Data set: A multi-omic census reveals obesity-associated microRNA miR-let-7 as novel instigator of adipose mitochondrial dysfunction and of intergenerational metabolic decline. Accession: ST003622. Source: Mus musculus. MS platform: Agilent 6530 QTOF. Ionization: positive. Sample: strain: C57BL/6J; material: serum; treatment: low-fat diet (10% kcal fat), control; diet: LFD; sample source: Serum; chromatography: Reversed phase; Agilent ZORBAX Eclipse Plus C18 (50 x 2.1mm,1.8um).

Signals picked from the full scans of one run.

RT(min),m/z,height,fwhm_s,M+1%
7.52,167.037,8.1e2,6,-
7.52,332.205,7.3e2,2,-
7.53,699.409,1.4e3,4,56
7.53,341.282,1.3e3,15,-
7.53,100.157,1.3e3,2,-
7.53,124.084,7.6e2,3,-
7.53,339.270,6.9e2,5,-
7.53,228.269,3.4e3,53,-
7.53,122.092,1.2e3,13,-
7.54,683.436,2.9e3,4,50
7.54,472.327,1.1e3,3,-
7.55,441.191,3.1e3,2,-
7.55,639.408,2.7e3,3,44
7.55,340.361,1.7e3,2,-
7.55,655.380,1.3e3,3,-
7.55,383.206,8.7e2,4,-
7.56,595.381,2.5e3,3,45
7.56,441.531,8.2e2,4,-
7.56,428.304,1.2e3,3,-
7.56,663.451,9.4e2,11,-
7.56,429.309,8.2e2,3,-
7.57,915.416,1.8e3,3,50
7.57,340.356,1.6e3,5,-
7.57,611.355,1.3e3,3,-
7.57,455.310,1.2e3,4,-
7.57,447.348,1.3e3,8,-
7.57,997.695,7.4e2,4,-
7.58,551.356,3.1e3,3,33
7.58,567.321,1.0e3,3,-
7.58,150.027,7.6e2,8,-
7.58,547.399,2.3e3,3,-
7.59,507.329,4.0e3,3,33
7.60,370.296,3.0e3,4,-
7.60,459.348,1.8e3,3,26
7.60,435.247,1.3e3,4,-
7.60,371.293,1.2e3,4,-
7.60,448.349,7.0e2,14,-
7.60,375.250,3.7e3,3,33
7.60,397.288,1.1e3,3,-
7.61,342.372,1.4e3,18,-
7.61,455.301,9.5e2,3,-
7.61,405.298,8.0e2,5,-
7.61,480.243,9.9e2,3,-
7.61,399.215,7.5e2,3,-
7.61,366.319,7.5e2,2,-
7.62,217.105,1.4e3,26,-
7.62,323.124,9.2e2,4,-
7.62,294.177,8.9e2,7,-
7.62,373.231,7.6e2,2,-
7.62,294.938,6.9e2,7,-
7.63,447.342,1.4e3,2,-
7.63,271.152,7.9e2,4,-
7.63,121.170,7.3e2,4,-
7.64,443.305,2.5e3,25,-
7.64,100.156,1.4e3,11,-
7.64,844.516,1.1e3,5,-
7.64,385.295,8.0e2,3,-
7.64,360.336,7.4e2,6,-
7.64,435.330,7.0e2,2,-
7.65,273.165,7.1e2,4,-
7.65,767.530,1.0e3,4,-
7.65,379.260,7.9e2,8,-
7.65,158.154,6.9e2,17,-
7.66,145.075,1.3e3,2,-
7.66,100.184,8.0e2,21,-
7.66,459.279,7.9e2,5,-
7.66,341.272,7.5e2,8,-
7.66,362.930,7.1e2,4,-
7.66,178.123,6.9e2,3,-
7.67,480.237,1.1e3,7,-
7.67,229.270,7.3e2,7,-
7.67,339.273,7.2e2,5,-
7.67,380.335,7.6e2,8,-
7.68,422.324,1.7e3,21,-
7.68,167.034,8.5e2,19,-
7.68,447.348,1.6e3,8,-
7.68,917.413,1.1e3,2,-
7.68,756.469,9.9e2,3,-
7.68,861.605,9.4e2,16,-
7.69,915.413,2.8e3,3,-
7.69,147.984,7.9e2,8,-
7.69,216.921,7.2e2,10,-
7.69,901.444,1.4e3,2,-
7.70,406.202,1.3e3,9,-
7.70,339.270,9.8e2,7,-
7.71,422.330,1.7e3,4,-
7.71,399.213,9.5e2,4,-
7.71,352.342,9.5e2,3,-
7.72,810.547,8.9e2,3,-
7.72,417.294,1.2e3,4,-
7.73,383.201,7.2e2,6,-
7.73,434.333,2.2e3,49,-
7.73,362.928,7.1e2,2,-
7.73,522.595,6.9e2,12,-
7.74,634.456,8.6e2,1,-
7.74,894.486,4.3e3,6,67
7.74,915.416,3.5e3,3,54
7.75,766.527,9.8e2,10,-
7.76,331.207,7.4e2,14,-
7.76,298.344,7.9e2,7,-
7.77,182.190,1.3e3,21,-
7.77,332.205,7.1e2,1,-
7.77,406.205,1.6e3,12,38
7.77,722.504,1.2e3,23,-
7.77,405.293,7.8e2,5,-
7.78,455.306,1.3e3,3,-
7.78,229.272,7.9e2,6,-
7.78,332.211,7.5e2,5,-
7.79,443.305,2.2e3,9,-
7.79,217.107,1.3e3,5,-
7.79,455.300,1.0e3,6,-
7.79,634.451,7.9e2,16,-
7.79,664.455,7.8e2,16,-
7.80,130.159,3.6e3,68,-
7.80,341.357,7.1e2,10,-
7.81,923.009,1.2e3,17,-
7.81,501.164,1.0e3,15,-
7.81,257.302,9.4e2,16,-
7.81,251.047,3.3e3,2,-
7.81,276.168,1.2e3,7,-
7.81,685.436,8.8e2,24,-
7.82,556.442,1.3e3,6,-
7.82,182.188,1.1e3,2,-
7.83,100.156,1.2e3,5,-
7.83,121.169,7.7e2,5,-
7.83,147.983,8.9e2,7,-
7.83,513.420,7.3e2,5,-
7.84,600.473,8.0e2,2,-
7.84,294.178,1.0e3,5,-
7.84,471.272,9.0e2,3,-
7.84,195.124,9.0e2,5,-
7.84,294.940,7.6e2,10,-
7.84,459.272,7.4e2,4,-
7.85,468.393,2.1e3,7,-
7.85,485.192,1.3e3,9,-
7.85,380.336,3.1e3,5,-
7.85,90.977,2.3e3,40,-
7.85,473.341,1.3e3,7,-
7.85,425.359,1.1e3,2,-
7.85,430.316,8.0e2,2,-
7.85,149.123,7.0e2,5,-
7.86,340.359,1.7e3,17,-
7.86,663.446,1.3e3,3,-
7.86,363.309,1.1e3,6,-
7.86,261.130,9.7e2,4,-
7.87,122.093,1.3e3,3,-
7.87,458.281,1.3e3,5,-
7.87,430.914,8.9e2,27,-
7.87,217.106,1.3e3,3,-
7.87,600.463,7.4e2,2,-
7.88,424.364,2.7e3,4,-
7.88,443.310,1.7e3,2,-
7.88,732.550,9.0e2,3,68
7.88,178.123,8.5e2,8,-
7.88,456.310,7.2e2,3,-
7.89,420.215,4.3e3,1,-
7.89,385.294,2.8e3,6,-
7.89,294.182,8.3e2,3,-
7.89,145.079,1.2e3,4,-
7.89,158.964,1.1e3,6,-
7.89,276.164,9.4e2,4,-
7.89,469.393,7.7e2,3,-
7.89,381.336,7.5e2,5,-
7.89,229.270,7.3e2,4,-
7.90,429.316,2.4e3,5,-
7.90,688.518,1.4e3,3,54
7.90,425.366,1.2e3,3,-
7.90,362.925,7.2e2,9,-
7.90,425.357,8.9e2,2,-
7.90,107.967,8.7e2,4,-
7.90,158.151,7.5e2,2,-
7.91,391.273,1.2e3,2,-
7.92,413.238,1.2e3,2,-
7.92,644.491,2.4e3,3,-
7.92,645.486,1.0e3,3,-
7.92,352.338,9.9e2,12,-
7.92,273.171,8.1e2,3,-
7.93,261.132,1.0e3,4,-
7.93,294.939,7.6e2,2,-
7.93,100.186,7.0e2,4,-
7.93,600.471,2.9e3,2,39
7.93,273.224,1.9e3,3,-
7.93,405.298,8.5e2,7,-
7.93,605.419,8.4e2,3,-
7.93,64.081,8.3e2,14,-
7.94,226.952,2.8e3,43,-
7.94,104.108,1.4e3,4,-
7.94,878.485,8.1e2,8,53
7.94,360.345,7.0e2,6,-
7.95,861.620,8.3e2,4,-
7.95,471.280,7.0e2,4,-
7.95,228.269,4.0e3,8,15
7.95,443.305,2.5e3,7,-
7.95,342.371,1.5e3,9,-
7.95,561.396,8.9e2,3,-
7.96,556.442,3.3e3,3,37
7.97,256.300,4.0e3,29,22
7.97,501.165,9.1e2,9,-
7.97,517.374,7.8e2,4,-
7.97,834.461,7.5e2,7,57
7.97,327.382,3.8e3,70,16
7.97,557.439,1.2e3,4,-
7.97,127.109,1.1e3,3,-
7.98,184.985,1.4e3,31,-
7.98,217.103,1.2e3,6,-
7.98,294.176,9.0e2,2,-
7.98,957.670,6.9e2,3,-
7.98,489.316,9.1e2,3,-
7.98,297.238,7.7e2,2,-
7.98,261.137,7.6e2,4,-
7.99,150.027,1.5e3,7,-
7.99,473.343,1.3e3,4,-
7.99,746.402,7.9e2,3,41
7.99,429.319,3.5e3,2,-
7.99,357.241,3.2e3,2,24
7.99,401.266,2.4e3,2,-
7.99,790.432,9.4e2,7,-
7.99,239.152,8.4e2,5,-
8.00,445.294,1.4e3,2,-
8.00,352.341,1.1e3,5,-
8.00,607.259,9.8e2,3,-
8.00,332.207,9.1e2,6,-
8.00,894.484,7.6e2,5,-
8.01,943.990,1.6e3,12,34
8.01,103.956,1.1e3,3,-
8.01,485.198,1.0e3,6,-
8.01,810.556,1.0e3,20,-
8.01,678.478,9.6e2,7,-
8.01,607.270,9.5e2,2,-
8.01,637.473,9.5e2,2,74
8.01,723.505,7.1e2,6,-
8.01,146.979,1.8e3,2,-
8.01,130.159,1.8e3,2,-
8.01,391.285,1.3e3,10,-
8.01,438.378,8.6e2,8,-
8.02,85.102,3.8e3,14,-
8.02,447.346,2.8e3,19,34
8.02,663.454,2.2e3,14,45
8.02,114.067,1.7e3,7,-
8.02,405.296,1.2e3,6,-
8.02,195.123,1.1e3,6,-
8.02,352.336,9.2e2,9,-
8.03,158.153,2.5e3,2,-
8.03,57.071,2.4e3,7,-
8.03,350.325,1.2e3,8,30
8.03,394.351,1.0e3,7,-
8.03,659.482,9.9e2,8,-
8.03,556.433,7.8e2,2,-
8.03,121.170,7.1e2,7,-
8.03,480.235,1.8e3,10,41
8.03,167.034,9.6e2,9,-
8.04,427.245,1.4e3,5,-
8.04,429.310,1.3e3,2,-
8.05,634.449,7.2e2,6,-
8.05,217.108,1.1e3,4,-
8.05,766.530,1.1e3,15,50
8.06,261.129,1.0e3,3,-
8.08,216.925,7.6e2,2,-
8.08,217.104,1.6e3,7,-
8.08,399.304,8.8e2,4,-
8.09,385.288,1.0e3,9,-
8.10,227.125,2.0e3,4,-
8.10,900.443,7.0e2,7,-
8.10,434.331,1.5e3,4,-
8.10,121.139,1.0e3,4,-
8.11,331.209,9.7e2,3,-
8.11,860.607,3.2e3,7,-
8.11,455.308,1.3e3,6,-
8.12,417.297,6.9e2,3,-
8.13,429.309,9.1e2,10,-
8.13,663.442,1.1e3,2,-
8.13,271.153,7.6e2,12,-
8.13,383.199,6.9e2,4,-
8.14,861.608,1.3e3,10,-
8.14,685.433,1.1e3,9,-
8.14,329.186,7.7e2,7,-
8.15,722.492,8.5e2,5,-
8.16,770.842,1.5e3,5,-
8.16,906.815,1.2e3,6,-
8.16,430.909,3.2e3,4,-
8.16,702.855,1.6e3,3,-
8.16,838.830,1.4e3,5,-
8.16,1042.782,1.1e3,4,-
8.16,974.801,8.7e2,6,-
8.17,566.883,2.6e3,5,-
8.17,498.897,2.5e3,6,-
8.17,485.188,1.9e3,12,36
8.17,943.981,1.4e3,8,27
8.17,509.279,1.2e3,9,-
8.17,997.687,1.1e3,10,-
8.17,941.700,9.9e2,9,59
8.17,983.700,8.5e2,6,-
8.17,362.923,2.9e3,5,-
8.17,634.869,2.2e3,4,-
8.17,997.676,1.1e3,4,-
8.17,337.158,7.2e2,4,-
8.18,427.253,1.4e3,3,-
8.18,135.001,9.8e2,7,-
8.18,146.981,8.7e2,1,-
8.18,922.993,7.6e2,4,-
8.18,719.845,7.4e2,3,-
8.18,683.418,7.0e2,6,-
8.19,899.432,2.3e3,7,51
8.19,294.937,1.9e3,5,-
8.19,216.922,1.3e3,5,-
8.19,583.872,9.3e2,2,-
8.19,457.297,8.6e2,2,-
8.19,293.170,1.4e3,2,-
8.19,311.928,1.1e3,3,-
8.19,379.914,9.8e2,2,-
8.19,515.885,9.1e2,1,-
8.19,787.828,7.0e2,4,-
8.20,663.453,9.6e2,5,-
8.20,305.154,8.5e2,3,-
8.20,549.864,7.7e2,2,-
8.20,664.450,6.9e2,4,-
8.20,227.123,2.4e3,9,-
8.20,352.339,7.8e2,2,-
8.21,277.919,2.2e3,2,-
8.21,266.926,1.1e3,2,-
8.21,413.261,9.5e2,3,-
8.21,771.473,8.4e2,6,-
8.21,620.429,7.4e2,3,-
8.21,260.930,2.8e3,2,-
8.21,175.952,2.7e3,3,-
8.21,362.897,2.5e3,1,-
8.21,345.906,2.0e3,1,-
8.21,685.426,1.5e3,6,47
8.21,332.857,1.2e3,2,-
8.21,498.868,1.1e3,1,-
8.22,439.819,1.3e3,1,-
8.22,269.863,1.2e3,2,-
8.22,173.076,1.0e3,4,-
8.22,309.127,7.6e2,3,-
8.22,162.905,4.1e3,2,-
8.22,261.129,2.8e3,3,20
8.22,455.301,1.9e3,8,-
8.22,575.405,1.2e3,3,-
8.22,173.079,1.0e3,4,-
8.22,250.902,1.0e3,2,-
8.22,727.448,8.2e2,6,-
8.22,259.942,7.3e2,2,-
8.22,386.871,7.3e2,2,-
8.23,82.944,2.8e3,2,-
8.23,165.923,1.7e3,2,-
8.23,233.911,1.4e3,2,-
8.23,531.377,1.2e3,4,39
8.24,443.313,3.4e3,1,-
8.24,399.306,1.9e3,3,-
8.24,355.277,1.8e3,9,-
8.24,427.240,1.2e3,2,-
8.24,284.908,1.1e3,2,-
8.24,901.415,1.9e3,2,-
8.24,399.301,1.7e3,8,-
8.24,312.127,1.6e3,1,-
8.24,531.383,1.3e3,3,-
8.24,983.697,8.3e2,5,-
8.25,379.110,3.7e3,1,-
8.25,420.880,2.3e3,1,-
8.25,488.871,1.8e3,1,-
8.25,352.894,1.7e3,2,-
8.25,218.918,1.6e3,2,-
8.25,515.084,1.6e3,1,-
8.25,556.852,1.5e3,2,-
8.25,135.002,1.3e3,2,-
8.25,487.354,1.2e3,3,-
8.25,343.129,4.3e3,2,14
8.25,104.107,1.7e3,9,-
8.25,760.810,1.2e3,1,-
8.25,896.789,1.0e3,2,-
8.25,828.800,1.0e3,2,-
8.25,583.073,9.9e2,1,-
8.25,615.074,7.5e2,2,-
8.25,1032.759,7.5e2,2,-
8.25,719.043,7.4e2,2,-
8.26,411.114,2.0e3,2,-
8.26,479.100,1.2e3,2,-
8.27,872.833,7.6e2,2,-
8.27,609.282,8.2e2,2,-
8.28,718.843,8.7e2,3,-
8.28,990.789,7.6e2,5,-
8.29,215.125,3.1e3,3,-
8.29,355.152,1.4e3,3,-
8.29,106.951,9.4e2,3,-
8.29,310.910,8.9e2,2,-
8.29,446.885,1.4e3,2,-
8.29,854.817,9.2e2,3,-
8.29,1037.015,8.6e2,3,35
8.29,786.827,8.4e2,8,-
8.30,629.097,2.6e3,3,-
8.30,514.877,1.3e3,6,-
8.30,174.939,7.0e2,6,-
8.30,697.085,2.1e3,3,33
8.30,446.889,1.7e3,6,-
8.30,378.900,1.5e3,7,-
8.30,765.073,1.4e3,4,-
8.30,833.059,1.2e3,4,-
8.30,901.043,1.0e3,3,-
8.30,691.303,9.5e2,2,-
8.30,969.031,9.4e2,3,57
